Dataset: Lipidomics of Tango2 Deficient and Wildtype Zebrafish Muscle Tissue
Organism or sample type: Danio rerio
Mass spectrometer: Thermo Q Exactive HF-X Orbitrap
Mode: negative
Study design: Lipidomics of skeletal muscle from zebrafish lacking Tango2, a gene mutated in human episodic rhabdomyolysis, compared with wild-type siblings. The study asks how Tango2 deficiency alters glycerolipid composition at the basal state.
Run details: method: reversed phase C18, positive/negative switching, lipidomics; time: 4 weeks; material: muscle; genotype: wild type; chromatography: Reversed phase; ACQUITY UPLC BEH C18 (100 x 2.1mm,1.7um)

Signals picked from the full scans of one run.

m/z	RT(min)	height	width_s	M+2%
862.5781	16.52	5.5e5	9	-
735.5839	16.52	4.5e5	123	-
209.8336	16.52	2.8e5	12	-
878.0802	16.52	2.6e5	13	-
1479.0173	16.54	2.8e5	30	-
1566.9701	16.56	3.0e5	98	-
218.8903	16.61	6.0e5	21	-
823.0750	16.61	3.0e5	23	-
864.5421	16.63	4.6e5	13	-
796.0847	16.63	3.7e5	72	-
245.0794	16.63	2.6e5	25	-
862.6308	16.65	9.6e5	15	-
1138.1851	16.65	8.3e5	12	45
339.1998	16.65	3.9e5	81	-
1477.0033	16.65	3.0e5	5	-
322.9930	16.65	2.2e5	5	-
511.0377	16.65	2.2e5	9	-
381.0153	16.68	2.6e5	12	-
264.9904	16.70	2.6e5	56	-
358.9940	16.70	2.4e5	9	-
460.1550	16.72	2.6e5	21	-
332.1127	16.72	2.3e5	12	-
293.1798	16.74	8.1e5	121	-
218.8836	16.74	2.3e5	40	-
551.8460	16.77	2.9e5	11	-
365.0029	16.77	2.5e5	30	-
850.5665	16.77	2.4e5	36	-
539.7882	16.79	1.0e6	177	-
858.9133	16.79	3.3e5	28	-
1622.2947	16.79	3.0e5	5	-
793.0671	16.79	2.4e5	9	-
877.0877	16.79	2.3e5	11	-
553.8407	16.81	7.3e5	131	-
321.2107	16.81	2.3e5	15	-
863.5146	16.83	1.2e6	5	-
804.5772	16.83	2.7e5	18	-
265.1485	16.86	2.0e6	166	-
862.5938	16.86	1.2e6	7	-
913.9732	16.86	8.9e5	12	-
857.9096	16.86	4.1e5	28	-
862.5222	16.86	2.6e5	11	-
235.9259	16.86	2.4e5	30	-
861.6025	16.88	3.2e5	7	-
301.6693	16.90	5.0e5	11	-
762.6007	16.90	3.2e5	38	-
725.6429	16.92	3.7e5	113	-
453.0343	16.92	2.2e5	8	-
923.1637	16.92	2.2e5	8	-
927.9886	16.94	9.1e5	16	-
1474.9876	16.94	2.2e5	9	-
863.6284	16.97	3.7e5	12	-
861.6263	16.97	2.8e5	9	-
465.7872	16.97	2.8e5	24	-
540.0367	16.97	2.6e5	19	-
737.5826	16.99	2.4e5	9	-
813.0721	17.01	4.4e5	60	-
823.0739	17.01	3.2e5	13	-
549.8464	17.01	2.4e5	36	-
248.9731	17.01	2.3e5	38	-
609.5587	17.01	2.2e5	7	-
228.9893	17.01	2.2e5	17	-
390.8705	17.03	2.7e5	67	-
709.6470	17.03	2.2e5	23	-
863.5327	17.06	1.3e6	13	-
861.0552	17.06	3.7e5	80	-
248.9217	17.06	2.3e5	11	-
209.8336	17.06	2.2e5	16	-
248.9956	17.06	2.1e5	31	-
862.5345	17.08	3.6e5	12	-
736.5871	17.08	2.9e5	39	-
395.0108	17.08	2.6e5	39	-
353.2003	17.10	3.4e5	66	-
496.1029	17.10	3.3e5	76	-
745.6113	17.12	9.7e5	133	-
309.1739	17.12	5.1e5	37	-
301.8630	17.12	3.1e5	85	-
804.5773	17.12	2.6e5	11	-
1180.2323	17.15	5.5e5	12	-
1666.9643	17.15	3.0e5	38	-
862.6095	17.17	1.3e6	13	-
730.6205	17.19	4.5e5	98	-
473.2827	17.19	3.6e5	61	-
554.8410	17.19	3.4e5	116	-
320.9965	17.19	2.2e5	33	-
226.9709	17.19	2.1e5	29	-
325.1843	17.21	6.4e5	129	-
746.6146	17.21	6.2e5	96	-
311.1684	17.21	4.9e5	74	-
1478.0085	17.21	2.5e5	12	-
1473.9804	17.21	2.5e5	8	-
361.0089	17.21	2.4e5	49	-
341.1088	17.21	2.1e5	18	-
861.6175	17.24	3.2e5	22	-
895.1357	17.24	2.9e5	62	-
301.6738	17.26	3.2e5	18	-
737.5833	17.26	2.2e5	22	-
919.1682	17.26	2.2e5	18	-
837.0920	17.28	3.0e5	81	-
1017.8422	17.28	2.3e5	18	-
1029.8786	17.28	2.2e5	18	-
